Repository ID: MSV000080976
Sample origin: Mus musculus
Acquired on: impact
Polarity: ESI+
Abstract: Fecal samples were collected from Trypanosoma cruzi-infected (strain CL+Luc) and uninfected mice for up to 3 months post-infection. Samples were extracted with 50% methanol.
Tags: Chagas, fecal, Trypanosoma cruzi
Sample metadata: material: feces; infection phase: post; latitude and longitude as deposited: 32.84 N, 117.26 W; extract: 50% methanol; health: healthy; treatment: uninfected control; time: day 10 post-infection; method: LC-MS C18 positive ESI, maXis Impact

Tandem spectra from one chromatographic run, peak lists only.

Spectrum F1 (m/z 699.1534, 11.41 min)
| 87.048 | 26 |
| 99.084 | 25 |
| 115.079 | 23 |
| 117.094 | 68 |
| 157.125 | 38 |
| 175.135 | 44 |
| 186.127 | 21 |
| 233.176 | 35 |
| 313.199 | 31 |
| 331.209 | 21 |
| 351.226 | 27 |
| 371.240 | 26 |
| 380.247 | 43 |
| 389.250 | 70 |
| 409.266 | 64 |
| 409.769 | 20 |
| 429.280 | 19 |
| 438.287 | 71 |
| 438.789 | 21 |
| 447.291 | 100 |
| 448.296 | 20 |
| 467.307 | 65 |
| 467.812 | 27 |
| 496.327 | 66 |
| 496.831 | 23 |
| 505.332 | 80 |
| 525.347 | 46 |
| 525.853 | 18 |
| 554.371 | 39 |
| 563.374 | 65 |
| 564.377 | 19 |
| 583.389 | 18 |
| 621.413 | 71 |
| 622.418 | 20 |
| 679.455 | 86 |
| 680.457 | 20 |

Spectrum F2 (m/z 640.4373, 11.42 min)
| 133.089 | 56 |
| 195.118 | 44 |
| 371.240 | 39 |
| 389.241 | 67 |
| 403.254 | 38 |
| 409.267 | 100 |
| 418.253 | 39 |
| 433.276 | 40 |
| 438.286 | 70 |
| 447.285 | 58 |
| 453.287 | 46 |
| 460.299 | 44 |
| 467.306 | 61 |
| 467.809 | 39 |
| 476.300 | 47 |
| 489.324 | 78 |
| 490.812 | 37 |
| 496.329 | 40 |
| 518.339 | 45 |
| 525.355 | 57 |
| 525.857 | 40 |
| 554.377 | 58 |
| 563.364 | 40 |
| 583.393 | 45 |
| 599.400 | 37 |
| 621.419 | 37 |
| 637.419 | 50 |
| 637.924 | 42 |
| 638.168 | 57 |

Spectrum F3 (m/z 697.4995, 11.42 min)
| 87.048 | 23 |
| 99.084 | 25 |
| 117.094 | 83 |
| 157.107 | 30 |
| 157.124 | 30 |
| 175.135 | 59 |
| 186.126 | 26 |
| 233.176 | 49 |
| 313.200 | 28 |
| 331.211 | 27 |
| 351.225 | 26 |
| 371.242 | 30 |
| 380.245 | 62 |
| 380.746 | 28 |
| 389.251 | 71 |
| 409.269 | 62 |
| 409.769 | 33 |
| 438.287 | 91 |
| 438.789 | 36 |
| 447.291 | 100 |
| 448.295 | 26 |
| 467.309 | 94 |
| 467.809 | 38 |
| 496.329 | 69 |
| 496.827 | 29 |
| 505.331 | 71 |
| 525.349 | 48 |
| 525.852 | 28 |
| 554.366 | 38 |
| 554.872 | 23 |
| 563.372 | 60 |
| 621.418 | 58 |
| 678.200 | 36 |
| 679.456 | 55 |
| 695.462 | 33 |
| 695.727 | 29 |

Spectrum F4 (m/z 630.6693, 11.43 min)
| 117.093 | 2 |
| 158.970 | 5 |
| 226.954 | 10 |
| 380.244 | 3 |
| 389.245 | 2 |
| 409.262 | 3 |
| 424.282 | 3 |
| 431.283 | 3 |
| 454.279 | 4 |
| 467.311 | 3 |
| 482.312 | 2 |
| 483.302 | 3 |
| 489.323 | 2 |
| 496.331 | 4 |
| 518.334 | 3 |
| 525.348 | 5 |
| 525.855 | 2 |
| 554.370 | 4 |
| 563.375 | 3 |
| 584.379 | 3 |
| 605.401 | 3 |
| 609.378 | 2 |
| 619.409 | 2 |
| 627.430 | 3 |
| 627.668 | 3 |
| 628.749 | 3 |
| 630.670 | 100 |

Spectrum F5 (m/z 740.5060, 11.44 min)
| 99.084 | 3 |
| 117.094 | 6 |
| 175.137 | 3 |
| 233.177 | 3 |
| 373.239 | 3 |
| 375.235 | 4 |
| 380.250 | 3 |
| 389.251 | 4 |
| 402.256 | 4 |
| 409.269 | 4 |
| 431.281 | 5 |
| 433.278 | 3 |
| 438.289 | 6 |
| 447.292 | 4 |
| 460.300 | 7 |
| 460.802 | 3 |
| 467.309 | 5 |
| 489.319 | 4 |
| 496.330 | 6 |
| 505.334 | 4 |
| 518.341 | 3 |
| 518.845 | 3 |
| 525.351 | 4 |
| 547.364 | 4 |
| 549.356 | 3 |
| 554.374 | 3 |
| 563.371 | 3 |
| 621.419 | 4 |
| 679.455 | 4 |
| 720.823 | 7 |
| 721.159 | 10 |
| 721.495 | 6 |
| 723.484 | 4 |
| 737.501 | 6 |
| 738.500 | 4 |
| 740.505 | 100 |

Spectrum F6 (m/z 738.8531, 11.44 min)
| 117.095 | 23 |
| 157.126 | 11 |
| 175.135 | 16 |
| 233.176 | 11 |
| 389.253 | 13 |
| 402.257 | 15 |
| 409.267 | 20 |
| 431.282 | 20 |
| 433.277 | 19 |
| 438.287 | 17 |
| 447.289 | 15 |
| 460.305 | 17 |
| 467.309 | 19 |
| 467.817 | 12 |
| 489.322 | 19 |
| 489.823 | 11 |
| 496.330 | 16 |
| 505.334 | 16 |
| 518.336 | 15 |
| 563.373 | 17 |
| 576.385 | 13 |
| 605.404 | 13 |
| 607.400 | 15 |
| 621.418 | 17 |
| 665.442 | 12 |
| 679.457 | 23 |
| 720.822 | 23 |
| 721.158 | 24 |
| 721.490 | 14 |
| 723.482 | 20 |
| 735.499 | 79 |
| 735.833 | 100 |
| 736.168 | 72 |
| 736.502 | 44 |
| 736.833 | 15 |
| 736.987 | 12 |

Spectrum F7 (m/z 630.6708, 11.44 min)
| 90.980 | 4 |
| 117.095 | 2 |
| 158.967 | 9 |
| 175.136 | 2 |
| 226.951 | 8 |
| 305.162 | 2 |
| 367.219 | 3 |
| 389.251 | 3 |
| 409.269 | 3 |
| 424.275 | 3 |
| 425.262 | 3 |
| 433.280 | 3 |
| 438.291 | 5 |
| 453.293 | 3 |
| 467.305 | 5 |
| 475.306 | 3 |
| 482.318 | 3 |
| 496.331 | 5 |
| 518.335 | 3 |
| 519.329 | 3 |
| 525.353 | 4 |
| 541.348 | 2 |
| 547.346 | 4 |
| 554.368 | 3 |
| 595.372 | 2 |
| 627.410 | 4 |
| 630.670 | 100 |

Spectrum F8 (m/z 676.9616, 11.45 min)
| 99.084 | 16 |
| 117.095 | 38 |
| 133.090 | 18 |
| 157.124 | 19 |
| 175.135 | 23 |
| 177.118 | 21 |
| 389.246 | 26 |
| 409.267 | 19 |
| 410.260 | 17 |
| 417.268 | 18 |
| 439.280 | 19 |
| 446.285 | 16 |
| 447.290 | 19 |
| 467.311 | 22 |
| 468.297 | 27 |
| 496.326 | 33 |
| 497.319 | 19 |
| 505.328 | 19 |
| 519.333 | 17 |
| 526.345 | 17 |
| 548.353 | 19 |
| 554.372 | 18 |
| 563.370 | 16 |
| 577.375 | 18 |
| 583.384 | 18 |
| 613.908 | 19 |
| 667.423 | 17 |
| 674.448 | 92 |
| 674.696 | 100 |
| 674.948 | 89 |
| 675.203 | 49 |
| 675.445 | 61 |
| 676.957 | 34 |

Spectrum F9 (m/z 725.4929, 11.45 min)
| 117.094 | 7 |
| 157.125 | 5 |
| 175.136 | 5 |
| 233.176 | 4 |
| 351.227 | 4 |
| 380.245 | 8 |
| 389.250 | 8 |
| 409.267 | 10 |
| 409.768 | 5 |
| 438.288 | 12 |
| 438.787 | 5 |
| 447.292 | 11 |
| 467.307 | 10 |
| 467.812 | 5 |
| 496.330 | 9 |
| 496.833 | 5 |
| 505.332 | 7 |
| 525.347 | 7 |
| 525.845 | 4 |
| 554.372 | 5 |
| 563.375 | 7 |
| 583.396 | 5 |
| 621.418 | 8 |
| 679.457 | 10 |
| 706.148 | 67 |
| 706.484 | 73 |
| 706.819 | 44 |
| 707.154 | 21 |
| 707.484 | 8 |
| 721.497 | 9 |
| 721.825 | 45 |
| 721.983 | 5 |
| 722.159 | 21 |
| 722.231 | 7 |
| 722.484 | 16 |
| 725.494 | 100 |

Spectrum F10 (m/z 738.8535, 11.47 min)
| 115.079 | 24 |
| 117.094 | 41 |
| 175.136 | 28 |
| 373.240 | 27 |
| 375.237 | 31 |
| 380.248 | 36 |
| 389.251 | 32 |
| 402.258 | 37 |
| 409.268 | 30 |
| 431.279 | 50 |
| 433.277 | 29 |
| 438.289 | 38 |
| 447.292 | 33 |
| 460.299 | 41 |
| 467.310 | 40 |
| 489.318 | 41 |
| 491.318 | 27 |
| 496.330 | 44 |
| 496.832 | 31 |
| 505.334 | 31 |
| 518.343 | 36 |
| 525.352 | 28 |
| 547.362 | 28 |
| 549.357 | 25 |
| 563.374 | 28 |
| 621.415 | 35 |
| 665.444 | 33 |
| 679.458 | 46 |
| 720.824 | 34 |
| 723.487 | 31 |
| 735.502 | 80 |
| 735.835 | 100 |
| 736.169 | 68 |
| 736.497 | 67 |
| 736.735 | 28 |
| 736.987 | 28 |

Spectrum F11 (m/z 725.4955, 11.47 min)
| 99.084 | 3 |
| 117.094 | 5 |
| 175.136 | 6 |
| 233.176 | 4 |
| 313.199 | 4 |
| 351.224 | 5 |
| 371.243 | 3 |
| 380.248 | 8 |
| 389.251 | 7 |
| 409.268 | 9 |
| 409.769 | 4 |
| 438.287 | 10 |
| 438.791 | 6 |
| 447.291 | 9 |
| 467.308 | 9 |
| 467.809 | 6 |
| 496.330 | 9 |
| 496.832 | 4 |
| 505.334 | 7 |
| 525.351 | 7 |
| 525.851 | 4 |
| 554.368 | 7 |
| 563.378 | 6 |
| 621.417 | 6 |
| 679.458 | 9 |
| 706.150 | 39 |
| 706.484 | 41 |
| 706.819 | 31 |
| 707.153 | 13 |
| 707.485 | 4 |
| 721.493 | 7 |
| 721.828 | 29 |
| 722.165 | 13 |
| 722.227 | 5 |
| 722.487 | 8 |
| 725.496 | 100 |

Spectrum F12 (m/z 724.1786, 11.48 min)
| 87.048 | 3 |
| 117.094 | 5 |
| 157.108 | 3 |
| 175.136 | 4 |
| 186.129 | 3 |
| 233.177 | 2 |
| 380.248 | 4 |
| 389.251 | 6 |
| 409.267 | 7 |
| 438.288 | 7 |
| 438.790 | 3 |
| 447.292 | 5 |
| 467.311 | 7 |
| 467.815 | 3 |
| 496.329 | 5 |
| 505.332 | 4 |
| 525.352 | 5 |
| 525.852 | 3 |
| 554.373 | 5 |
| 563.376 | 6 |
| 583.391 | 3 |
| 621.416 | 5 |
| 679.456 | 5 |
| 680.457 | 3 |
| 706.149 | 23 |
| 706.486 | 22 |
| 706.819 | 10 |
| 707.152 | 3 |
| 720.826 | 72 |
| 721.160 | 100 |
| 721.494 | 64 |
| 721.828 | 32 |
| 721.977 | 4 |
| 722.164 | 13 |
| 722.228 | 4 |
| 722.492 | 7 |
